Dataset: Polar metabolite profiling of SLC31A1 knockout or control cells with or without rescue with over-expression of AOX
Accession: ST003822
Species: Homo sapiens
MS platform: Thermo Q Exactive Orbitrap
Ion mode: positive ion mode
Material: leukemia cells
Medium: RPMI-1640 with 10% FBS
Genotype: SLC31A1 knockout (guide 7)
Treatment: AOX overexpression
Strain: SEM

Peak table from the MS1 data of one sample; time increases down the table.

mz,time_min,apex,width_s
182.190,0.92,9.8e4,59
766.556,1.46,2.0e5,5
884.538,1.46,1.5e5,8
577.517,1.49,2.0e5,8
885.542,1.49,1.9e5,9
943.413,1.49,1.7e5,9
909.542,1.49,1.6e5,9
816.571,1.49,1.4e5,8
385.273,1.49,1.4e5,6
336.326,1.49,1.3e5,16
339.288,1.49,9.2e4,11
834.525,1.49,5.0e4,6
814.556,1.51,3.0e5,9
918.368,1.51,3.0e5,7
625.515,1.51,2.4e5,9
869.365,1.51,2.0e5,7
886.395,1.51,2.0e5,7
605.550,1.51,1.9e5,10
721.502,1.51,1.7e5,15
876.553,1.51,1.6e5,9
603.535,1.51,1.4e5,9
901.340,1.51,1.3e5,6
100.509,1.51,1.3e5,7
930.605,1.51,1.3e5,8
932.619,1.51,1.3e5,9
928.588,1.51,9.8e4,6
87.839,1.51,9.7e4,7
658.289,1.51,9.5e4,6
732.336,1.51,8.5e4,7
865.572,1.51,7.1e4,6
280.263,1.51,6.6e4,6
655.563,1.51,5.1e4,6
684.197,1.54,3.7e5,12
880.583,1.54,3.2e5,9
882.597,1.54,3.1e5,10
776.548,1.54,3.0e5,15
90.065,1.54,2.9e5,6
610.180,1.54,2.5e5,7
758.214,1.54,2.1e5,12
722.506,1.54,2.0e5,12
691.308,1.54,2.0e5,10
676.296,1.54,1.9e5,12
520.509,1.54,1.8e5,12
702.535,1.54,1.6e5,51
870.989,1.54,1.6e5,7
84.507,1.54,1.4e5,15
878.565,1.54,1.4e5,7
637.302,1.54,1.4e5,7
536.504,1.54,1.3e5,6
672.270,1.54,1.2e5,10
774.534,1.54,1.0e5,10
692.291,1.54,8.5e4,7
554.174,1.54,8.4e4,6
646.253,1.54,8.0e4,6
863.556,1.54,7.0e4,9
190.050,1.56,3.0e5,15
742.534,1.56,3.0e5,15
87.623,1.56,2.4e5,10
84.396,1.56,2.2e5,9
820.579,1.56,2.1e5,13
446.992,1.56,1.9e5,9
695.353,1.56,1.4e5,13
354.336,1.56,9.1e4,10
83.617,1.56,8.5e4,34
80.502,1.56,8.5e4,18
449.336,1.56,7.7e4,9
85.505,1.56,6.9e4,16
716.518,1.58,2.7e5,13
89.953,1.58,2.4e5,13
466.174,1.58,2.4e5,9
87.175,1.58,2.3e5,7
738.539,1.58,2.1e5,10
884.608,1.58,1.9e5,12
85.394,1.58,1.7e5,12
728.518,1.58,1.7e5,12
92.732,1.58,1.6e5,12
88.289,1.58,1.4e5,10
778.530,1.58,1.3e5,7
85.398,1.58,1.2e5,6
92.509,1.58,1.2e5,12
502.041,1.58,1.2e5,13
728.553,1.58,1.2e5,37
690.502,1.58,1.1e5,18
888.640,1.58,1.0e5,10
81.617,1.58,7.6e4,6
822.595,1.61,3.6e5,12
81.505,1.61,3.3e5,12
87.398,1.61,3.1e5,15
421.317,1.61,2.9e5,7
457.303,1.61,2.9e5,7
678.500,1.61,2.8e5,9
742.571,1.61,2.8e5,10
90.177,1.61,2.8e5,12
824.611,1.61,2.5e5,16
401.206,1.61,2.0e5,10
433.330,1.61,2.0e5,16
81.392,1.61,1.9e5,13
368.263,1.61,1.9e5,9
184.069,1.61,1.9e5,18
87.734,1.61,1.8e5,9
